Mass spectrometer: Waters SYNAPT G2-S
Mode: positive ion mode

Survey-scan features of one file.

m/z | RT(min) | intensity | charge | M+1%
498.2375 | 21.29 | 4.6e2 | - | -
239.1481 | 21.29 | 4.4e2 | - | -
311.2687 | 21.29 | 4.3e2 | - | -
782.7169 | 21.29 | 4.3e2 | - | -
431.3915 | 21.29 | 3.9e2 | - | -
543.1312 | 21.29 | 3.7e2 | - | -
707.1186 | 21.37 | 8.1e2 | - | -
299.1618 | 21.37 | 4.9e2 | - | -
808.7308 | 21.37 | 4.3e2 | - | -
733.5398 | 21.37 | 4.2e2 | - | -
278.1076 | 21.37 | 3.7e2 | - | -
705.4904 | 21.37 | 3.5e2 | - | -
261.1304 | 21.43 | 1.3e3 | - | -
483.1760 | 21.43 | 8.4e2 | - | -
318.2786 | 21.43 | 6.0e2 | - | -
607.3852 | 21.43 | 5.8e2 | - | -
405.2240 | 21.43 | 5.6e2 | - | -
832.6392 | 21.43 | 5.0e2 | - | -
181.0336 | 21.43 | 4.6e2 | - | -
441.3195 | 21.43 | 3.9e2 | - | -
191.1397 | 21.43 | 3.3e2 | - | -
761.3927 | 21.51 | 9.1e2 | - | -
707.1377 | 21.51 | 8.4e2 | - | -
844.6740 | 21.51 | 7.8e2 | - | -
182.1730 | 21.51 | 7.2e2 | - | -
479.2738 | 21.51 | 6.7e2 | - | -
786.5907 | 21.51 | 6.1e2 | - | -
473.3220 | 21.51 | 6.0e2 | - | -
564.3536 | 21.51 | 5.7e2 | - | -
837.6062 | 21.51 | 5.5e2 | - | -
500.1537 | 21.51 | 5.3e2 | - | -
830.6740 | 21.51 | 4.8e2 | - | -
304.7426 | 21.51 | 4.5e2 | - | -
327.0767 | 21.51 | 4.5e2 | - | -
801.6031 | 21.51 | 4.3e2 | - | -
792.6654 | 21.51 | 4.2e2 | - | -
142.0355 | 21.57 | 1.7e3 | - | -
631.1131 | 21.57 | 8.2e2 | - | -
277.1894 | 21.57 | 5.6e2 | - | -
605.3966 | 21.57 | 5.5e2 | - | -
274.1717 | 21.57 | 5.3e2 | - | -
703.4157 | 21.57 | 5.2e2 | - | -
367.1540 | 21.57 | 5.0e2 | - | -
652.4079 | 21.57 | 4.8e2 | - | -
824.7667 | 21.57 | 4.7e2 | - | -
325.3291 | 21.57 | 4.6e2 | - | -
696.4421 | 21.57 | 4.1e2 | - | -
706.4989 | 21.57 | 4.1e2 | - | -
837.2383 | 21.63 | 9.4e2 | - | -
376.3521 | 21.63 | 8.0e2 | - | -
702.4113 | 21.63 | 6.5e2 | - | -
746.5607 | 21.63 | 6.1e2 | - | -
309.1865 | 21.63 | 4.7e2 | - | -
633.1091 | 21.63 | 4.6e2 | - | -
181.1355 | 21.63 | 3.4e2 | - | -
201.9331 | 21.71 | 7.8e2 | - | -
225.1953 | 21.71 | 5.1e2 | - | -
175.1324 | 21.71 | 4.1e2 | - | -
335.1662 | 21.71 | 3.8e2 | - | -
813.6042 | 21.77 | 7.9e2 | - | -
839.6560 | 21.77 | 6.4e2 | - | -
410.2845 | 21.77 | 6.0e2 | - | -
571.2698 | 21.77 | 5.5e2 | - | -
411.1846 | 21.77 | 4.5e2 | - | -
366.2897 | 21.77 | 3.7e2 | - | -
740.4603 | 21.77 | 3.5e2 | - | -
129.1382 | 21.77 | 3.4e2 | - | -
815.6434 | 21.85 | 1.2e3 | - | -
693.4532 | 21.85 | 6.5e2 | - | -
605.4010 | 21.85 | 5.9e2 | - | -
761.3816 | 21.85 | 5.6e2 | - | -
591.3864 | 21.85 | 5.4e2 | - | -
359.2378 | 21.85 | 4.7e2 | - | -
711.2065 | 21.85 | 3.3e2 | - | -
817.6549 | 21.91 | 1.8e3 | - | -
262.1786 | 21.91 | 5.4e2 | - | -
501.1499 | 21.91 | 5.0e2 | - | -
213.8467 | 21.91 | 4.5e2 | - | -
600.4685 | 21.91 | 4.1e2 | - | -
831.6599 | 21.99 | 8.2e2 | - | -
649.4246 | 21.99 | 6.3e2 | - | -
814.6077 | 21.99 | 5.7e2 | - | -
733.5429 | 21.99 | 5.5e2 | - | -
101.0089 | 21.99 | 5.0e2 | - | -
144.9274 | 21.99 | 4.9e2 | - | -
737.4778 | 21.99 | 3.6e2 | - | -
483.2175 | 22.05 | 8.2e2 | - | -
723.5213 | 22.05 | 7.5e2 | - | -
335.1212 | 22.05 | 7.4e2 | - | -
428.3725 | 22.05 | 6.4e2 | - | -
277.1904 | 22.05 | 5.4e2 | - | -
516.5388 | 22.05 | 4.5e2 | - | -
305.1536 | 22.11 | 1.6e3 | - | -
120.1020 | 22.11 | 1.5e3 | - | -
837.5985 | 22.11 | 8.1e2 | - | -
417.0336 | 22.11 | 5.7e2 | - | -
179.1468 | 22.11 | 3.8e2 | - | -
803.6487 | 22.19 | 1.1e3 | - | -
816.6513 | 22.19 | 9.6e2 | - | -
382.2499 | 22.19 | 9.0e2 | - | -
340.3928 | 22.19 | 5.4e2 | - | -
457.3001 | 22.19 | 5.1e2 | - | -
320.2179 | 22.19 | 5.1e2 | - | -
227.2003 | 22.19 | 5.0e2 | - | -
746.5495 | 22.19 | 4.9e2 | - | -
226.1436 | 22.19 | 4.4e2 | - | -
366.1598 | 22.25 | 8.1e2 | - | -
786.6005 | 22.25 | 7.8e2 | - | -
365.2768 | 22.25 | 6.4e2 | - | -
621.3891 | 22.25 | 6.3e2 | - | -
789.5977 | 22.25 | 5.9e2 | - | -
787.6040 | 22.33 | 1.2e3 | - | -
827.6505 | 22.33 | 9.0e2 | - | -
759.5680 | 22.33 | 7.9e2 | - | -
747.5459 | 22.33 | 6.5e2 | - | -
305.1616 | 22.33 | 6.1e2 | - | -
367.1575 | 22.33 | 5.4e2 | - | -
847.7047 | 22.33 | 4.8e2 | - | -
371.0641 | 22.33 | 4.3e2 | - | -
718.5306 | 22.33 | 4.3e2 | - | -
842.6705 | 22.39 | 1.0e3 | - | -
308.2178 | 22.39 | 7.9e2 | - | -
696.6468 | 22.39 | 7.2e2 | - | -
251.0465 | 22.39 | 5.0e2 | - | -
285.1401 | 22.39 | 4.8e2 | - | -
840.6276 | 22.39 | 4.3e2 | - | -
324.2010 | 22.39 | 4.0e2 | - | -
843.6792 | 22.47 | 2.3e3 | - | -
845.6765 | 22.47 | 1.1e3 | - | -
286.3129 | 22.47 | 9.2e2 | - | -
818.6732 | 22.47 | 8.4e2 | - | -
745.5417 | 22.47 | 8.2e2 | - | -
802.6367 | 22.47 | 6.3e2 | - | -
411.1783 | 22.47 | 5.8e2 | - | -
717.5101 | 22.47 | 4.7e2 | - | -
388.2525 | 22.47 | 4.2e2 | - | -
815.6582 | 22.53 | 1.4e3 | - | -
457.2671 | 22.53 | 6.6e2 | - | -
556.4379 | 22.53 | 6.1e2 | - | -
459.2818 | 22.53 | 6.0e2 | - | -
812.5970 | 22.53 | 5.1e2 | - | -
607.3818 | 22.53 | 4.7e2 | - | -
696.4400 | 22.53 | 4.1e2 | - | -
752.2426 | 22.59 | 1.1e3 | - | -
753.4774 | 22.59 | 9.5e2 | - | -
708.1283 | 22.59 | 8.4e2 | - | -
503.3316 | 22.59 | 6.4e2 | - | -
211.1804 | 22.59 | 6.1e2 | - | -
750.5566 | 22.59 | 5.8e2 | - | -
353.2189 | 22.59 | 5.4e2 | - | -
212.1647 | 22.59 | 5.3e2 | - | -
591.3508 | 22.59 | 4.5e2 | - | -
269.2660 | 22.59 | 3.9e2 | - | -
144.0319 | 22.59 | 3.6e2 | - | -
818.6617 | 22.67 | 1.1e3 | - | -
839.6416 | 22.67 | 7.9e2 | 1 | 68
731.5297 | 22.67 | 6.7e2 | - | -
523.4688 | 22.67 | 6.3e2 | - | -
299.1603 | 22.67 | 5.8e2 | - | -
429.2939 | 22.67 | 5.4e2 | - | -
732.5393 | 22.67 | 5.1e2 | - | -
763.5623 | 22.67 | 5.0e2 | - | -
234.1857 | 22.67 | 4.8e2 | - | -
633.4275 | 22.67 | 3.8e2 | - | -
591.3849 | 22.73 | 6.9e2 | - | -
679.4413 | 22.73 | 6.1e2 | - | -
389.3947 | 22.73 | 5.1e2 | - | -
325.1882 | 22.73 | 5.0e2 | - | -
331.1515 | 22.73 | 4.8e2 | - | -
119.0877 | 22.73 | 4.7e2 | - | -
261.1956 | 22.73 | 4.4e2 | - | -
834.7507 | 22.73 | 4.1e2 | - | -
379.1355 | 22.73 | 4.0e2 | - | -
256.2637 | 22.73 | 3.8e2 | - | -
708.1227 | 22.81 | 1.0e3 | - | -
668.6078 | 22.81 | 8.9e2 | - | -
829.6499 | 22.81 | 8.8e2 | - | -
278.1073 | 22.81 | 8.1e2 | - | -
832.6968 | 22.81 | 7.2e2 | - | -
801.6430 | 22.81 | 6.6e2 | - | -
773.5756 | 22.81 | 6.1e2 | - | -
734.5381 | 22.81 | 5.4e2 | - | -
345.1407 | 22.81 | 5.4e2 | - | -
815.6124 | 22.81 | 5.1e2 | - | -
373.2195 | 22.81 | 4.4e2 | - | -
358.0688 | 22.81 | 4.2e2 | - | -
470.5770 | 22.81 | 3.9e2 | - | -
723.5159 | 22.87 | 1.1e3 | - | -
813.6289 | 22.87 | 1.1e3 | - | -
294.2049 | 22.87 | 1.1e3 | - | -
732.1358 | 22.87 | 9.1e2 | - | -
473.3223 | 22.87 | 6.2e2 | - | -
846.7128 | 22.87 | 6.2e2 | - | -
346.3047 | 22.87 | 6.1e2 | - | -
652.4077 | 22.87 | 6.0e2 | - | -
717.3714 | 22.87 | 6.0e2 | - | -
669.6197 | 22.87 | 5.8e2 | - | -
389.1936 | 22.87 | 5.7e2 | - | -
403.3606 | 22.87 | 4.6e2 | - | -
843.6842 | 22.95 | 2.0e3 | - | -
283.0462 | 22.95 | 6.6e2 | - | -
709.4440 | 22.95 | 6.4e2 | - | -
489.0534 | 22.95 | 6.0e2 | - | -
143.0344 | 22.95 | 4.9e2 | - | -
340.3931 | 22.95 | 4.9e2 | - | -
831.6403 | 22.95 | 3.8e2 | - | -
270.2167 | 22.95 | 3.3e2 | - | -
787.6128 | 23.01 | 1.3e3 | - | -
813.6062 | 23.01 | 9.6e2 | - | -
759.5752 | 23.01 | 6.1e2 | - | -
783.1388 | 23.01 | 5.9e2 | - | -
459.2742 | 23.01 | 5.7e2 | - | -
849.4396 | 23.01 | 4.0e2 | - | -
761.3887 | 23.07 | 7.0e2 | - | -
335.1218 | 23.07 | 6.1e2 | - | -
561.3747 | 23.07 | 5.7e2 | - | -
479.2762 | 23.07 | 5.2e2 | - | -
539.1619 | 23.07 | 4.5e2 | - | -
368.8615 | 23.07 | 3.9e2 | - | -
287.1249 | 23.07 | 3.4e2 | - | -
445.2867 | 23.15 | 7.2e2 | - | -
685.4349 | 23.15 | 6.6e2 | - | -
503.3377 | 23.15 | 6.1e2 | - | -
815.6354 | 23.21 | 1.0e3 | - | -
577.3746 | 23.21 | 7.3e2 | - | -
749.5120 | 23.21 | 5.2e2 | - | -
238.1805 | 23.21 | 5.1e2 | - | -
308.1877 | 23.29 | 1.0e3 | - | -
837.6081 | 23.29 | 8.7e2 | - | -
759.5566 | 23.29 | 7.6e2 | - | -
673.3408 | 23.29 | 7.5e2 | - | -
457.2670 | 23.29 | 7.0e2 | - | -
363.3078 | 23.29 | 5.9e2 | - | -
655.3770 | 23.29 | 5.8e2 | - | -
427.3888 | 23.29 | 5.5e2 | - | -
570.5945 | 23.29 | 5.3e2 | - | -
322.7134 | 23.29 | 5.0e2 | - | -
430.2428 | 23.29 | 5.0e2 | - | -
789.6129 | 23.35 | 8.7e2 | - | -
564.3578 | 23.35 | 6.4e2 | - | -
410.1886 | 23.35 | 6.1e2 | - | -
839.6486 | 23.35 | 6.1e2 | - | -
761.5740 | 23.35 | 5.9e2 | - | -
503.3041 | 23.35 | 5.9e2 | - | -
125.1074 | 23.35 | 5.7e2 | - | -
428.3717 | 23.35 | 5.5e2 | - | -
631.1161 | 23.35 | 5.3e2 | - | -
429.2947 | 23.35 | 5.0e2 | - | -
260.7604 | 23.35 | 4.7e2 | - | -
799.6228 | 23.35 | 3.9e2 | - | -
632.1112 | 23.35 | 3.3e2 | - | -
841.6635 | 23.43 | 1.8e3 | - | -
786.5987 | 23.43 | 1.0e3 | - | -
393.2080 | 23.43 | 7.0e2 | - | -
812.6006 | 23.43 | 6.1e2 | - | -
718.5181 | 23.43 | 5.6e2 | - | -
325.2112 | 23.43 | 4.1e2 | - | -
836.2212 | 23.49 | 8.8e2 | - | -
776.5826 | 23.49 | 6.6e2 | - | -
431.3920 | 23.49 | 6.2e2 | - | -
250.1920 | 23.49 | 6.1e2 | - | -
338.6876 | 23.49 | 5.8e2 | - | -
328.2106 | 23.49 | 5.5e2 | - | -
116.8909 | 23.49 | 4.5e2 | - | -
207.1867 | 23.49 | 4.1e2 | - | -
101.9499 | 23.49 | 4.0e2 | - | -
720.5170 | 23.55 | 6.8e2 | - | -
665.4623 | 23.55 | 6.8e2 | - | -
380.2932 | 23.55 | 6.2e2 | - | -
523.4712 | 23.55 | 5.9e2 | - | -
223.0639 | 23.55 | 5.1e2 | - | -
787.5813 | 23.55 | 4.8e2 | - | -
760.5857 | 23.55 | 4.5e2 | - | -
144.9279 | 23.55 | 4.2e2 | - | -
836.5923 | 23.55 | 3.7e2 | - | -
241.2753 | 23.55 | 3.4e2 | - | -
803.6542 | 23.63 | 1.7e3 | - | -
816.6324 | 23.63 | 7.5e2 | - | -
571.2699 | 23.63 | 5.0e2 | - | -
195.1222 | 23.63 | 4.9e2 | - | -
827.6551 | 23.69 | 9.9e2 | - | -
773.5846 | 23.69 | 7.6e2 | 1 | 66
600.4652 | 23.69 | 5.5e2 | - | -
282.1556 | 23.69 | 5.2e2 | - | -
748.5555 | 23.69 | 5.1e2 | - | -
166.1352 | 23.69 | 4.4e2 | - | -
407.3357 | 23.69 | 3.8e2 | - | -
841.6732 | 23.77 | 1.1e3 | - | -
787.6255 | 23.77 | 6.7e2 | - | -
824.7653 | 23.77 | 5.1e2 | - | -
830.6257 | 23.77 | 4.6e2 | - | -
803.6461 | 23.83 | 1.6e3 | - | -
816.6542 | 23.83 | 1.2e3 | - | -
833.6800 | 23.83 | 7.4e2 | - | -
839.6534 | 23.83 | 6.9e2 | - | -
776.6225 | 23.83 | 5.9e2 | - | -
500.1527 | 23.83 | 5.2e2 | - | -
575.4899 | 23.83 | 5.0e2 | - | -
392.9054 | 23.83 | 4.9e2 | - | -
570.5970 | 23.83 | 4.7e2 | - | -
814.6015 | 23.83 | 4.5e2 | - | -
162.0914 | 23.83 | 3.7e2 | - | -
830.6749 | 23.91 | 9.9e2 | - | -
401.2686 | 23.91 | 7.4e2 | - | -
505.1044 | 23.91 | 6.5e2 | - | -
409.2699 | 23.91 | 5.8e2 | - | -
621.4027 | 23.91 | 4.1e2 | - | -
848.7630 | 23.91 | 4.0e2 | - | -
810.7467 | 23.91 | 4.0e2 | - | -
400.9826 | 23.91 | 3.8e2 | - | -
815.6373 | 23.97 | 1.8e3 | - | -
175.1445 | 23.97 | 5.4e2 | - | -
649.4312 | 23.97 | 5.2e2 | - | -
120.9828 | 23.97 | 5.0e2 | - | -
355.2172 | 23.97 | 4.8e2 | - | -
368.8617 | 23.97 | 4.0e2 | - | -
437.3149 | 24.03 | 1.4e3 | - | -
437.2062 | 24.03 | 8.2e2 | - | -
818.6791 | 24.03 | 7.5e2 | - | -
703.4186 | 24.03 | 7.2e2 | - | -
732.5413 | 24.03 | 6.2e2 | - | -
190.1435 | 24.03 | 6.1e2 | - | -
389.3950 | 24.03 | 5.8e2 | - | -
813.5881 | 24.03 | 5.7e2 | - | -
354.2839 | 24.03 | 5.2e2 | - | -
836.5972 | 24.03 | 4.7e2 | - | -
678.4655 | 24.03 | 4.0e2 | - | -
625.3105 | 24.03 | 3.9e2 | - | -
465.3381 | 24.11 | 1.0e3 | - | -
309.2208 | 24.11 | 9.5e2 | - | -
703.4985 | 24.11 | 6.7e2 | - | -
802.6389 | 24.11 | 6.3e2 | - | -
799.6132 | 24.11 | 5.9e2 | - | -
327.0767 | 24.11 | 5.7e2 | - | -
789.6021 | 24.11 | 5.3e2 | - | -
335.3407 | 24.11 | 4.5e2 | - | -
664.4456 | 24.17 | 9.7e2 | - | -
775.6182 | 24.17 | 7.9e2 | - | -
750.5607 | 24.17 | 6.0e2 | - | -
287.1257 | 24.17 | 4.2e2 | - | -
661.4625 | 24.17 | 3.9e2 | - | -
753.4664 | 24.25 | 5.3e2 | - | -
188.1284 | 24.25 | 5.0e2 | - | -
808.7329 | 24.25 | 4.4e2 | - | -
586.2899 | 24.25 | 4.0e2 | - | -
665.3880 | 24.25 | 3.8e2 | - | -
411.2833 | 24.25 | 3.7e2 | - | -
846.6972 | 24.31 | 1.5e3 | - | -
747.5576 | 24.31 | 7.1e2 | - | -
814.6261 | 24.31 | 7.1e2 | - | -
100.0756 | 24.31 | 5.1e2 | - | -
363.3073 | 24.31 | 4.2e2 | - | -
379.1358 | 24.31 | 4.1e2 | - | -
537.4837 | 24.31 | 3.8e2 | - | -
226.1437 | 24.31 | 3.8e2 | - | -
193.1441 | 24.39 | 7.5e2 | - | -
759.5533 | 24.39 | 5.0e2 | - | -
457.2658 | 24.45 | 7.6e2 | - | -
831.6589 | 24.51 | 9.1e2 | - | -
403.3607 | 24.51 | 5.3e2 | - | -
270.3145 | 24.51 | 4.2e2 | - | -
837.2424 | 24.59 | 1.2e3 | - | -
452.6048 | 24.59 | 5.8e2 | - | -
649.4255 | 24.59 | 5.0e2 | - | -
520.3317 | 24.65 | 5.3e2 | - | -
765.5055 | 24.65 | 5.0e2 | - | -
760.5604 | 24.73 | 4.7e2 | - | -
